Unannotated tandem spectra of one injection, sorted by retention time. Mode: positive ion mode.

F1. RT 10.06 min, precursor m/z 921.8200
tall [33-100%]: 599.5034; 600.5073; 624.5071; 901.7247; 904.7486
medium [8-33%]: 337.2739; 573.4883; 574.4918; 623.5037
short [0-8%]: 203.1787; 263.2363; 269.2251; 270.2286; 287.2367; 288.2405; 338.2775; 598.4895; 601.5184; 602.5220; 621.4850; 622.4904; 625.5184; 626.5212; 650.5226; 886.7357; 918.8113

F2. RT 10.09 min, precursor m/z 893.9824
tall [33-100%]: 549.4869; 573.4897; 832.7371
medium [8-33%]: 535.4720; 547.4724; 559.4698; 561.4868; 575.5024; 621.4905; 623.5031; 877.7277
short [0-8%]: 287.2346; 311.2394; 313.2700; 337.2749; 533.4565; 571.4676; 577.5198; 587.5012; 595.4697; 597.4907; 599.5023; 601.5232; 603.5366; 625.5136; 649.5168; 815.7080; 832.5800

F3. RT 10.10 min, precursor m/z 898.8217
tall [33-100%]: 599.5027; 600.5064; 601.5093; 881.7505
short [0-8%]: 263.2365; 264.2410; 598.4911; 602.5222; 603.5247; 863.7390; 880.7485; 894.7547; 895.8905

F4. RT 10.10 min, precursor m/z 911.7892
tall [33-100%]: 900.7852; 911.7809
medium [8-33%]: 600.5081; 601.5093; 602.5159; 603.5160; 883.7567; 901.7252
short [0-8%]: 59.0623; 599.4998; 881.7435; 898.7917; 899.7772

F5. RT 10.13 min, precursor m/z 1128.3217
tall [33-100%]: 1128.3134
medium [8-33%]: 355.0703; 429.0892
short [0-8%]: 221.0842; 225.0423; 239.0947; 281.0510; 295.1029; 299.0619; 341.0180; 359.0285; 369.1218; 373.0808; 415.0371; 489.0547; 503.1080; 577.1255; 651.1432; 975.7375; 990.8433; 1095.2563; 1111.2897; 1124.6804

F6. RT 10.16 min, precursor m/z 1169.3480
tall [33-100%]: 561.4860; 858.7533; 1169.3440
medium [8-33%]: 599.5032; 841.7251
short [0-8%]: 59.0622; 559.4738; 563.5016; 573.4854; 575.5030; 585.4840; 587.5047; 601.5214

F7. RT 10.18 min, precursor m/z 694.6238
tall [33-100%]: 579.5339
medium [8-33%]: 457.3683; 677.5888
short [0-8%]: 135.0790; 149.1313; 153.0912; 163.1499; 191.1049; 191.1799; 205.1209; 219.1377; 247.2408; 265.2518; 417.3386; 471.3804; 485.3981

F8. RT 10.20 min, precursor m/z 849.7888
tall [33-100%]: 549.4833; 550.4874; 551.4948; 552.4978; 575.4988; 576.5025; 577.5107; 578.5139
medium [8-33%]: 547.4717; 548.4759; 573.4879; 574.4912; 601.5192; 602.5231; 603.5264; 604.5290; 832.7388
short [0-8%]: 847.0453

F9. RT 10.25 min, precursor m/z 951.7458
tall [33-100%]: 601.5177; 951.7393
medium [8-33%]: 575.5004; 623.5018; 625.5165; 905.7569; 916.8490; 922.7859
short [0-8%]: 203.1797; 265.2510; 269.2249; 287.2364; 337.2730; 339.2888; 599.5004; 603.5314; 627.5333; 649.5197; 651.5322; 653.5432; 654.5410; 934.7831; 934.8537

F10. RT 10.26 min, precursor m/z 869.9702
tall [33-100%]: 808.5856; 808.7338
medium [8-33%]: 184.0739; 509.4587; 523.4725; 535.4739; 537.4857; 549.4858; 563.5056; 577.5236
short [0-8%]: 537.4616; 551.5015; 573.4935; 575.6623; 749.5230; 782.5573; 782.6099; 791.7154; 808.7914; 808.8255; 811.6377

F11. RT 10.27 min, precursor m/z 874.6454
tall [33-100%]: 575.5004; 576.5063; 577.5096; 600.5077; 601.5118; 857.7518
medium [8-33%]: 574.4922; 599.5040; 602.5234; 603.5264
short [0-8%]: 263.2364; 264.2404; 573.4872; 578.5228; 579.5256; 839.7390; 856.7491; 871.9760

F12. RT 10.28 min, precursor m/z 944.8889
tall [33-100%]: 942.8484
medium [8-33%]: 88.1127
short [0-8%]: 89.1167

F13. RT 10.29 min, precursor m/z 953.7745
tall [33-100%]: 942.8514; 944.8538
medium [8-33%]: 944.7153
short [0-8%]: 575.4997; 599.5024; 647.5064; 673.5254; 930.7285; 936.8659; 950.6763

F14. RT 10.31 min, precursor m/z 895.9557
tall [33-100%]: 561.4888; 575.5052; 834.7562
medium [8-33%]: 535.4725; 537.4888; 549.4894; 551.5039; 563.5037; 623.5045
short [0-8%]: 577.5185; 589.5211; 599.5052; 834.6017; 879.7401

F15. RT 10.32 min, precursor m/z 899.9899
tall [33-100%]: 599.5037; 600.5071; 601.5182; 602.5219; 882.7625
medium [8-33%]: 575.5052; 576.5090; 603.5361; 604.5379; 626.5251; 864.7550
short [0-8%]: 261.2227; 263.2385; 264.2419; 265.2538; 337.2753; 338.2788; 339.2907; 340.2942; 574.4917; 625.5208; 627.5358; 628.5397; 883.7661; 896.9064

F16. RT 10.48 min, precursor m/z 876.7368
tall [33-100%]: 575.5054; 576.5085; 577.5132; 578.5239; 579.5273; 602.5248; 603.5282
medium [8-33%]: 601.5215; 604.5397; 605.5437; 859.7703
short [0-8%]: 263.2375; 264.2409; 265.2515; 841.7578; 873.9844

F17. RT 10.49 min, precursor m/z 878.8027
tall [33-100%]: 576.5078; 577.5125; 578.5208; 579.5244; 602.5239; 603.5280; 878.8022
medium [8-33%]: 575.5026; 580.5322; 601.5201; 604.5317; 605.5353; 876.7956
short [0-8%]: 264.2399; 265.2493; 266.2560; 581.5314; 606.5439; 841.7552; 859.7737; 861.7741

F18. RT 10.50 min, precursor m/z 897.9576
tall [33-100%]: 879.7425; 895.7177
medium [8-33%]: 551.5048; 577.5207; 599.5066; 625.5224; 895.8712
short [0-8%]: 287.2401; 313.2688; 575.5032; 576.5051; 597.4987; 600.5092; 601.5165; 611.8810; 810.6046; 879.8146; 881.7510

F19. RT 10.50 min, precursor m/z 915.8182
tall [33-100%]: 611.8818; 612.8883
medium [8-33%]: 610.8743; 613.8937; 915.8154
short [0-8%]: 614.8953; 898.7896

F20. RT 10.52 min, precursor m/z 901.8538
tall [33-100%]: 601.5181; 602.5209; 603.5343; 604.5366; 884.7794
medium [8-33%]: 576.5074; 577.5198; 578.5227; 599.5035; 600.5076; 627.5356; 628.5391; 866.7699
short [0-8%]: 263.2372; 265.2528; 339.2903; 340.2928; 369.3517; 575.5031; 630.5540; 898.9156

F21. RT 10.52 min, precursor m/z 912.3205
tall [33-100%]: 601.5194; 602.5214; 603.5343; 604.5374; 912.3156
medium [8-33%]: 577.5192; 578.5210; 591.5360; 600.5042; 608.8575; 628.5358; 884.7745
short [0-8%]: 265.2522; 339.2902; 575.5024; 576.5065; 599.5052; 607.8533; 609.8672; 610.8712; 611.8807; 613.5189; 627.5305; 630.5563; 866.7649; 894.8649; 895.7766; 901.8059

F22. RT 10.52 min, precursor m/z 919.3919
tall [33-100%]: 613.8933; 614.8973
medium [8-33%]: 912.8027
short [0-8%]: 591.5339; 602.5212; 608.8600; 609.8664; 612.8848; 615.8984; 912.3159

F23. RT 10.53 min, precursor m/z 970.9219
tall [33-100%]: 88.1130; 614.8953; 919.3566; 921.7294; 922.3038
medium [8-33%]: 613.8934; 615.8978; 616.9046; 921.3008; 921.3650
short [0-8%]: 921.8868

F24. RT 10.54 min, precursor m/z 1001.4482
tall [33-100%]: 970.8782; 984.8883; 986.4207; 986.8973; 1001.4417
medium [8-33%]: 102.1276; 653.5503; 654.5527; 680.5695; 984.8071; 985.8922; 986.8157; 986.8430
short [0-8%]: 625.5160; 626.5303; 651.5365; 652.5370; 656.5682; 679.5622; 728.5683; 919.2736; 921.7393; 922.3153; 969.8076; 984.7047; 985.4112; 986.7306; 986.9830

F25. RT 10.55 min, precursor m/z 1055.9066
tall [33-100%]: 785.6078; 1001.8364; 1055.9050
medium [8-33%]: 477.2622; 533.3270; 757.6113; 1001.4399
short [0-8%]: 184.0715; 421.2027; 626.5151; 653.5495; 654.5519; 701.5440; 970.8807; 984.7992; 986.4135; 986.8451; 986.9064; 1000.8372

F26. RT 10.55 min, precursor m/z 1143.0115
tall [33-100%]: 785.6074; 1055.9091; 1143.0048
medium [8-33%]: 757.6128; 1001.8370
short [0-8%]: 88.1133; 393.2070; 421.2018; 449.2740; 477.2629; 533.3287; 701.5528; 984.8936; 986.4104; 986.9023; 1000.8383; 1001.4308; 1001.4614; 1055.8400; 1056.2963

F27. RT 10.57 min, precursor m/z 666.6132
tall [33-100%]: 369.3527; 370.3555; 371.3592; 381.3520; 666.6102
short [0-8%]: 135.1165; 147.1171; 148.1204; 149.1313; 161.1310; 162.1358; 175.1481; 203.1808; 244.2129; 255.2102; 257.2310; 311.2729; 649.5877

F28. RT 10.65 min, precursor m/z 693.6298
tall [33-100%]: 369.3529; 370.3562; 371.3595
medium [8-33%]: 372.3618; 693.6272
short [0-8%]: 135.1157; 147.1163; 148.1204; 149.1318; 161.1318; 162.1355; 175.1489; 215.1803; 233.2260; 243.2106; 244.2142; 259.2424; 260.2451; 287.2746; 288.2790

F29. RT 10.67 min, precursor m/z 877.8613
tall [33-100%]: 577.5186; 578.5221; 603.5347; 604.5384
medium [8-33%]: 576.5090; 860.7811
short [0-8%]: 265.2531; 575.5049; 579.5344; 580.0954; 580.5371; 606.5518; 874.9960

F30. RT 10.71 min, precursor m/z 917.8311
tall [33-100%]: 603.5343; 917.8284
medium [8-33%]: 613.8922
short [0-8%]: 59.0622; 577.5191; 604.5406; 612.8875; 614.8978; 617.5472; 618.5542

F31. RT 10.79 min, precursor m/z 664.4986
tall [33-100%]: 649.5908
medium [8-33%]: 361.3064; 369.3515; 373.3116; 383.3666
short [0-8%]: 347.2928; 383.3238; 387.3278; 562.4006; 649.4510

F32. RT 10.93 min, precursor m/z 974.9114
tall [33-100%]: 945.8592; 974.9021
medium [8-33%]: 88.1129; 909.7897
short [0-8%]: 369.3522; 646.5847; 648.6094; 873.7786; 946.3830; 971.7645

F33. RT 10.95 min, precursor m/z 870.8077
tall [33-100%]: 383.3679; 581.5431; 582.5448; 583.5490
medium [8-33%]: 580.5384; 680.6356
short [0-8%]: 161.1325; 579.5354; 601.5121; 663.4556

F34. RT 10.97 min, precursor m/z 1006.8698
tall [33-100%]: 659.5969; 956.8630; 1006.8806
medium [8-33%]: 599.5031; 601.5198; 629.5500; 631.5655; 657.5818; 939.8361
short [0-8%]: 603.5345; 605.5492; 627.5329; 633.5814; 655.5670; 989.8558

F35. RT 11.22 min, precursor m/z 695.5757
tall [33-100%]: 383.3678; 695.5732
medium [8-33%]: 327.2279; 580.5357; 682.6465
short [0-8%]: 369.3518; 429.3691; 609.4012

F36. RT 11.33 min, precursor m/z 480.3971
tall [33-100%]: 88.1122; 413.2644
medium [8-33%]: 89.1145; 149.0225; 391.2827; 480.3954
short [0-8%]: 167.0433; 279.1751; 301.1392; 391.2658; 394.9596; 413.1191; 436.3356

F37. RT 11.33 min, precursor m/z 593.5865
tall [33-100%]: 413.2650; 593.5861
medium [8-33%]: 480.3910
short [0-8%]: 71.0846; 225.2586; 391.2857; 436.3407

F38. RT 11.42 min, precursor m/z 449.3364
tall [33-100%]: 429.3731
medium [8-33%]: 59.0631; 165.0900; 191.1083; 391.2861
short [0-8%]: 149.0226; 149.0949; 163.1109; 173.1308; 175.1104; 177.0911; 187.1116; 201.1323; 205.1226; 219.1375; 279.1593; 411.3637; 428.0134; 429.2495

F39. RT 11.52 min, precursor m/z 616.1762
tall [33-100%]: 616.1786
medium [8-33%]: 537.3946; 557.1656
short [0-8%]: 102.1271; 175.1317; 233.1714; 383.3340; 498.1560; 520.1418; 537.1610; 537.3481; 537.5229; 599.4435; 614.2076

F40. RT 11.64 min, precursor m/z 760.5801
tall [33-100%]: 695.5757; 760.5826
medium [8-33%]: 184.0725; 580.5355
short [0-8%]: 185.0764; 186.0775; 327.2303; 654.1749

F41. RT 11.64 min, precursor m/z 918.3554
tall [33-100%]: 613.8906; 621.6172; 760.5844; 918.3527
medium [8-33%]: 603.5342; 617.5873; 619.6049; 645.6218
short [0-8%]: 184.0726; 575.5018; 580.5371; 591.5635; 612.8845; 614.8947; 695.5677; 901.8602

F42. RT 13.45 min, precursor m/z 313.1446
tall [33-100%]: 91.0546; 149.0225
medium [8-33%]: 205.0848; 226.9877; 313.1426
short [0-8%]: 62.9817; 88.1126; 102.1295; 121.0262; 144.9849; 222.1212; 296.1949

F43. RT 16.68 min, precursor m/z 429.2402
tall [33-100%]: 429.2414
medium [8-33%]: 165.0905; 383.3327
short [0-8%]: 88.1152; 89.1166; 102.1320; 103.1326; 128.9525; 137.0998; 149.0978; 163.1116; 175.1092; 177.0906; 191.1065; 205.1198; 219.1388; 337.2043; 342.9707; 344.9771; 369.1263; 371.1683; 383.3614; 384.3388; 411.3631

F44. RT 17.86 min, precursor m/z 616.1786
tall [33-100%]: 616.1781
medium [8-33%]: 383.3303; 557.1641
short [0-8%]: 498.1551; 599.4390; 614.1970

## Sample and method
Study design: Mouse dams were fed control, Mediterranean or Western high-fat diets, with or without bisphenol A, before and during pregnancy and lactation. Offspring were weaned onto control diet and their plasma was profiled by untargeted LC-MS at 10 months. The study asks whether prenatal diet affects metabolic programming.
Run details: run type: pooled QC
Data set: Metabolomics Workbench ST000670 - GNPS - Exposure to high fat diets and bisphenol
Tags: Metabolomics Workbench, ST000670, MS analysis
